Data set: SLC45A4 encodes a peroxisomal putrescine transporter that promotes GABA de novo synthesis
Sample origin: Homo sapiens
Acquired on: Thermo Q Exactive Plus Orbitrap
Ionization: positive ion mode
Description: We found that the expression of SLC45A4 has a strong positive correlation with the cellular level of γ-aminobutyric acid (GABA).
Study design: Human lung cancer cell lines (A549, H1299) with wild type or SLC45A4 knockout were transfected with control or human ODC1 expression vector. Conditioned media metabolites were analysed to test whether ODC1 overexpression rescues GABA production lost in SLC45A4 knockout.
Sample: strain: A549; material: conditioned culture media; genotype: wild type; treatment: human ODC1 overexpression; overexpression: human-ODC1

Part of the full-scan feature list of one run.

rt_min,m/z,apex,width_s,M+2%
4.63,586.963,5.4e4,8,-
4.63,591.938,5.2e4,6,-
4.63,262.113,4.3e4,16,-
4.64,550.915,1.2e5,7,-
4.64,612.941,1.1e5,7,-
4.64,567.941,8.8e4,6,-
4.64,574.913,7.2e4,5,-
4.64,595.913,6.9e4,8,-
4.64,657.944,6.8e4,9,-
4.64,584.895,4.8e4,9,-
4.64,495.868,4.7e4,10,-
4.64,668.822,4.7e4,7,-
4.64,533.887,4.0e4,1,-
4.65,160.097,4.1e4,14,-
4.67,341.252,4.0e4,8,-
4.72,242.100,1.0e5,13,-
4.73,220.118,1.5e5,8,-
4.73,104.053,1.1e5,16,-
4.73,201.976,4.1e4,34,-
4.74,550.914,1.6e5,7,-
4.74,478.860,8.3e4,5,-
4.75,226.129,1.3e5,10,-
4.75,102.038,8.6e4,17,-
4.76,152.054,1.1e5,15,-
4.76,148.043,5.8e4,14,-
4.76,397.080,4.6e4,8,-
4.77,151.062,1.4e5,16,-
4.77,309.127,4.5e4,6,-
4.77,204.102,4.1e4,3,-
4.77,307.111,6.9e4,8,-
4.77,606.871,4.0e4,6,-
4.78,256.014,7.1e4,23,-
4.79,187.058,9.7e4,38,-
4.79,229.987,3.9e4,8,-
4.81,227.991,9.4e4,20,-
4.81,131.056,4.1e4,4,-
4.81,144.102,1.8e5,11,-
4.82,596.938,4.8e4,3,-
4.82,214.988,1.9e5,27,-
4.84,668.822,5.1e4,7,-
4.86,133.983,1.8e5,55,-
4.91,140.068,4.1e4,16,-
4.92,279.074,5.7e4,50,-
4.94,130.061,3.8e4,19,-
4.95,402.117,5.7e4,46,-
4.98,119.086,3.9e4,3,-
5.01,267.065,3.8e4,7,-
5.03,259.105,5.0e4,48,-
5.03,269.016,1.1e5,119,-
5.05,264.060,8.2e4,50,-
5.05,167.049,4.1e4,33,-
5.06,254.005,1.5e5,120,-
5.07,247.034,9.2e4,44,-
5.07,163.983,4.2e4,43,-
5.08,230.989,9.4e4,120,-
5.11,249.050,1.5e5,47,-
5.11,232.023,7.5e4,43,-
5.11,238.165,4.8e4,69,-
5.14,403.101,3.8e4,28,-
5.15,287.100,5.4e4,42,-
5.15,619.882,4.2e4,8,-
5.15,301.056,4.6e4,40,-
5.17,326.217,4.0e4,31,-
5.18,182.978,1.8e5,124,-
5.18,182.102,5.8e4,6,-
5.18,304.285,5.6e4,34,-
5.18,327.141,5.2e4,9,-
5.18,129.018,4.0e4,35,-
5.19,133.983,1.5e5,7,-
5.19,369.223,4.8e4,52,-
5.19,200.201,4.4e4,38,-
5.19,289.293,4.1e4,43,-
5.19,228.196,5.5e4,100,-
5.19,243.083,4.4e4,40,-
5.19,158.190,3.9e4,13,-
5.20,268.176,4.2e4,68,-
5.20,322.186,4.2e4,18,-
5.21,230.248,5.9e4,17,-
5.21,598.914,4.9e4,13,-
5.22,101.071,1.6e5,56,-
5.22,119.085,4.6e4,33,-
5.22,233.005,4.2e4,22,-
5.23,437.291,8.8e4,6,-
5.23,415.278,8.5e4,8,-
5.23,504.338,8.3e4,10,-
5.23,636.417,7.5e4,8,-
5.23,481.317,7.4e4,7,-
5.23,160.062,5.8e4,45,-
5.23,395.239,4.7e4,8,-
5.23,209.139,4.6e4,77,-
5.23,355.233,4.2e4,7,-
5.24,219.134,1.3e5,14,-
5.24,459.304,9.0e4,7,-
5.24,548.364,8.6e4,8,-
5.24,592.390,8.3e4,9,-
5.24,393.265,7.0e4,8,-
5.24,503.330,6.2e4,7,-
5.24,351.213,8.3e4,10,-
5.24,680.442,6.7e4,8,-
5.24,416.286,6.6e4,8,-
5.24,724.469,4.6e4,6,-
5.25,263.160,1.7e5,12,-
5.25,169.170,6.7e4,7,-
5.25,267.180,4.9e4,26,-
5.25,174.149,4.4e4,6,-
5.25,203.996,4.0e4,47,-
5.25,372.259,4.0e4,3,-
5.25,280.191,3.8e4,8,-
5.25,193.002,1.5e5,31,-
5.25,297.217,1.2e5,7,-
5.25,328.212,9.0e4,6,-
5.25,226.034,8.6e4,27,-
5.25,207.018,7.8e4,16,-
5.25,194.997,6.5e4,16,-
5.25,344.207,5.3e4,10,-
5.25,138.030,4.9e4,69,-
5.25,91.055,4.3e4,17,-
5.25,168.138,3.9e4,24,-
5.25,119.049,3.7e4,6,-
5.26,460.312,8.2e4,10,-
5.26,123.044,7.1e4,13,-
5.26,178.986,6.9e4,29,-
5.26,332.183,4.2e4,4,-
5.26,245.136,4.0e4,2,-
5.26,200.968,3.9e4,14,-
5.27,307.186,1.2e5,13,-
5.27,520.333,9.6e4,9,-
5.27,608.386,5.9e4,8,-
5.27,652.412,4.0e4,5,-
5.27,138.055,1.2e5,12,-
5.27,208.935,5.6e4,28,-
5.27,241.116,4.7e4,23,-
5.28,197.968,4.3e4,52,-
5.28,165.055,2.1e5,14,-
5.28,432.281,2.1e5,13,-
5.28,476.307,1.4e5,10,-
5.28,564.359,7.4e4,7,-
5.28,282.119,6.2e4,13,-
5.28,516.302,4.5e4,4,-
5.28,186.953,4.3e4,16,-
5.28,185.129,3.8e4,30,-
5.29,496.304,9.0e4,13,-
5.29,738.448,4.8e4,7,-
5.29,214.984,4.7e4,11,-
5.29,227.187,4.1e4,5,-
5.29,585.360,3.8e4,4,-
5.30,107.967,1.3e5,52,-
5.31,163.100,7.4e4,11,-
5.31,650.396,1.4e5,10,-
5.31,95.025,3.8e4,4,-
5.32,518.317,1.4e5,12,-
5.32,606.872,1.0e5,11,-
5.32,185.165,8.0e4,14,-
5.32,345.231,7.0e4,15,-
5.32,322.213,6.4e4,17,-
5.32,389.258,6.0e4,15,-
5.32,205.033,4.9e4,26,-
5.32,563.347,4.0e4,6,-
5.32,121.065,3.8e4,32,-
5.33,562.344,1.6e5,12,-
5.33,672.409,1.0e5,10,-
5.33,474.291,1.0e5,14,-
5.33,694.422,9.0e4,10,-
5.33,716.435,6.7e4,9,-
5.33,149.084,4.6e4,15,-
5.33,174.082,4.0e4,23,-
5.33,261.131,1.1e5,28,-
5.33,94.066,5.4e4,66,-
5.33,305.158,5.2e4,35,-
5.33,323.197,4.9e4,33,-
5.33,496.806,4.7e4,11,-
5.34,606.370,1.6e5,10,-
5.34,584.357,1.5e5,12,-
5.34,628.383,1.4e5,11,-
5.34,540.330,1.3e5,12,-
5.34,430.265,5.8e4,26,-
5.34,141.102,4.2e4,74,-
5.34,651.399,4.1e4,6,-
5.36,213.153,4.1e4,24,-
5.36,591.938,1.1e5,2,-
5.36,574.911,6.7e4,5,-
5.36,232.047,5.1e4,65,-
5.36,451.288,4.0e4,11,-
5.37,429.275,3.9e4,7,-
5.37,174.113,8.0e4,14,-
5.37,158.013,7.8e4,48,-
5.37,177.038,6.1e4,27,-
5.38,452.278,5.2e4,11,-
5.38,166.055,4.7e4,32,-
5.40,178.123,1.7e5,68,-
5.41,201.073,1.1e5,64,-
5.41,253.044,8.5e4,63,-
5.41,241.973,3.8e4,10,-
5.42,167.049,1.3e5,48,-
5.42,128.954,1.3e5,23,-
5.42,183.062,5.9e4,47,-
5.42,318.264,5.2e4,34,-
5.42,216.028,5.0e4,43,-
5.42,183.161,4.8e4,23,-
5.43,186.995,4.7e4,21,-
5.43,218.108,4.3e4,24,-
5.43,180.978,1.1e5,24,-
5.43,199.039,1.1e5,47,-
5.43,275.110,9.0e4,29,-
5.43,280.954,7.4e4,20,-
5.43,206.027,4.9e4,21,-
5.43,201.997,4.5e4,31,-
5.43,619.882,3.8e4,11,-
5.44,182.032,2.1e5,49,-
5.44,181.015,8.5e4,30,-
5.45,225.072,1.2e5,47,-
5.45,202.001,1.0e5,46,-
5.45,262.982,8.6e4,21,-
5.45,184.057,5.7e4,23,-
5.45,223.058,4.2e4,15,-
5.45,177.143,4.1e4,12,-
5.45,247.004,4.0e4,7,-
5.46,166.052,1.0e5,47,-
5.46,154.005,4.1e4,24,-
5.46,204.226,3.7e4,6,-
5.47,206.078,8.9e4,51,-
5.47,185.081,4.1e4,16,-
5.48,157.974,2.1e5,47,-
5.48,245.100,9.2e4,45,-
5.48,160.097,6.2e4,19,-
5.48,309.217,6.0e4,29,-
5.48,124.024,5.1e4,46,-
5.48,200.034,1.2e5,25,-
5.48,159.970,8.7e4,46,-
5.48,242.053,4.9e4,36,-
5.48,253.128,4.8e4,30,-
5.48,319.136,3.8e4,24,-
5.50,591.938,1.0e5,3,-
5.50,576.911,4.2e4,19,-
5.50,429.275,4.0e4,2,-
5.50,550.913,3.7e4,2,-
5.50,135.131,6.1e4,10,-
5.51,136.149,1.2e5,11,-
5.51,210.019,5.0e4,10,-
5.52,141.983,1.0e5,47,-
5.53,199.999,4.1e4,29,-
5.53,178.994,4.0e4,9,-
5.53,203.934,5.5e4,30,-
5.54,137.156,1.6e5,11,-
5.54,204.994,9.3e4,48,-
5.54,227.991,8.4e4,8,-
5.54,250.995,4.4e4,8,-
5.54,203.092,4.0e4,14,-
5.54,133.983,2.1e5,12,-
5.54,256.024,4.5e4,21,-
5.55,172.097,3.8e4,12,-
5.56,204.123,1.3e5,8,-
5.56,169.986,6.2e4,9,-
5.56,218.034,5.7e4,47,-
5.57,119.086,4.2e4,12,-
5.57,267.144,3.9e4,27,-
5.57,139.018,4.4e4,27,-
5.58,438.379,3.8e4,6,-
5.58,93.022,3.9e4,25,-
5.58,123.100,3.8e4,8,-
5.59,104.071,1.7e5,9,-
5.59,127.123,7.0e4,48,-
5.59,416.249,5.4e4,38,-
5.59,250.057,3.9e4,9,-
5.60,214.997,3.8e4,4,-
5.60,289.126,4.5e4,24,-
5.61,184.046,9.7e4,45,-
5.63,186.062,1.5e5,63,-
5.64,162.907,1.8e5,26,-
5.64,144.040,1.2e5,84,-
5.64,174.014,9.9e4,5,-
5.64,98.976,4.3e4,19,-
5.64,119.085,3.8e4,2,-
5.64,610.932,4.1e4,2,-
5.64,540.331,4.0e4,2,-
5.65,163.109,6.2e4,6,-
5.65,111.017,4.5e4,21,-
5.65,269.045,7.0e4,6,-
5.65,406.280,4.9e4,5,-
5.65,233.100,4.1e4,11,-
5.67,113.108,1.2e5,54,-
5.67,185.021,7.4e4,47,-
5.67,130.061,4.5e4,33,-
5.68,197.968,1.3e5,5,-
5.68,614.939,1.3e5,36,-
5.68,269.979,4.8e4,4,-
5.68,553.913,4.5e4,11,-
5.69,178.881,1.1e5,6,-
5.69,198.952,6.2e4,6,-
5.69,130.050,4.0e4,3,-
5.69,579.908,4.0e4,17,-
5.69,100.087,9.4e4,37,-
5.69,123.941,5.4e4,7,-
5.69,619.882,4.7e4,11,-
5.70,335.106,1.4e5,13,-
5.70,189.988,1.1e5,6,-
5.70,117.068,4.5e4,3,-
5.71,149.956,1.0e5,11,-
5.71,121.102,4.5e4,9,-
5.72,144.928,1.4e5,11,-
5.72,85.077,3.8e4,4,-
5.72,205.962,1.6e5,6,-
5.72,266.109,4.0e4,6,-
5.73,278.108,4.3e4,9,-
5.74,144.048,1.5e5,8,-
5.74,227.944,6.6e4,5,-
5.74,243.918,6.0e4,6,-
5.74,296.928,7.5e4,9,-
5.74,257.090,7.1e4,10,-
5.74,593.846,5.0e4,9,-
5.74,285.953,4.5e4,9,-
5.75,176.009,7.2e4,7,-
5.75,220.941,5.2e4,6,-
5.75,117.068,4.3e4,4,-
5.75,129.139,1.5e5,27,-
5.75,214.925,8.5e4,10,-
5.75,255.063,7.1e4,12,-
5.75,278.956,6.7e4,11,-
5.75,191.051,5.5e4,10,-
5.75,382.113,4.9e4,11,-
5.75,224.908,4.8e4,9,-
5.75,122.946,3.8e4,7,-
5.76,122.925,1.5e5,6,-
5.76,191.982,1.3e5,5,-
5.76,138.919,8.3e4,8,-
5.76,232.811,7.4e4,8,-
5.76,216.837,4.7e4,8,-
5.76,314.898,4.3e4,6,-
5.76,453.210,4.2e4,10,-
5.76,187.912,3.9e4,6,-
5.76,321.131,2.2e5,11,-
5.76,194.855,2.1e5,10,-
5.76,196.952,1.6e5,10,-
5.76,139.915,1.4e5,10,-
5.76,236.915,9.4e4,5,-
5.76,202.969,7.0e4,10,-
5.76,187.037,4.5e4,8,-
5.77,315.084,1.8e5,10,-
5.77,353.079,1.7e5,9,-
5.77,294.929,1.5e5,7,-
5.77,291.084,1.3e5,12,-
5.77,635.856,1.2e5,10,-
5.77,312.902,9.9e4,8,-
5.77,289.141,9.6e4,10,-
5.77,277.084,9.0e4,8,-
5.77,160.181,7.6e4,27,-
5.77,301.116,4.4e4,9,-
5.77,204.220,4.3e4,9,-
5.77,232.842,4.2e4,4,-
5.77,289.068,4.0e4,8,-
5.77,114.893,4.0e4,6,-
5.77,347.183,3.9e4,6,-
5.77,167.929,3.9e4,7,-
5.78,162.900,9.5e4,8,-
5.78,122.965,5.3e4,9,-
5.78,379.137,5.2e4,9,-
5.78,203.886,4.8e4,6,-
5.78,217.047,1.9e5,11,-
5.78,240.882,8.8e4,7,-
5.78,216.868,5.7e4,7,-
5.78,190.056,5.4e4,9,-
5.78,81.988,4.4e4,8,-
5.78,196.853,4.0e4,6,-
5.79,202.926,1.1e5,7,-
5.79,152.203,1.0e5,26,-
5.79,305.100,9.0e4,11,-
5.79,349.126,5.6e4,8,-
5.79,293.100,4.7e4,10,-
5.79,279.102,4.1e4,9,-
5.79,177.135,1.9e5,12,-
5.79,112.896,1.4e5,9,-
5.79,365.157,1.4e5,11,-
5.79,249.073,1.0e5,17,-
5.79,409.184,8.2e4,10,-
5.79,258.074,6.1e4,12,-
5.79,409.272,6.0e4,9,-
5.80,213.942,1.9e5,11,-
5.80,261.074,1.9e5,10,-
5.80,300.964,3.9e4,8,-
5.81,319.115,4.6e4,9,-
5.82,316.995,4.0e4,5,-
5.82,119.085,3.8e4,2,-
5.83,219.027,1.9e5,6,-
5.83,221.007,8.4e4,11,-
5.83,205.047,4.7e4,10,-
5.83,263.146,4.4e4,8,-
5.83,247.058,1.3e5,14,-
5.84,244.034,4.1e4,8,-
5.84,296.100,3.8e4,5,-
5.84,252.171,1.1e5,19,-
5.84,196.023,1.0e5,6,-
5.84,193.012,9.2e4,12,-
5.84,126.991,8.7e4,6,-
5.84,236.018,4.9e4,8,-
5.84,180.095,4.4e4,25,-
5.85,375.098,6.5e4,5,-
5.85,193.996,5.1e4,9,-
5.85,204.052,3.9e4,6,-
5.85,399.995,3.8e4,1,-
5.86,242.029,4.5e4,5,-
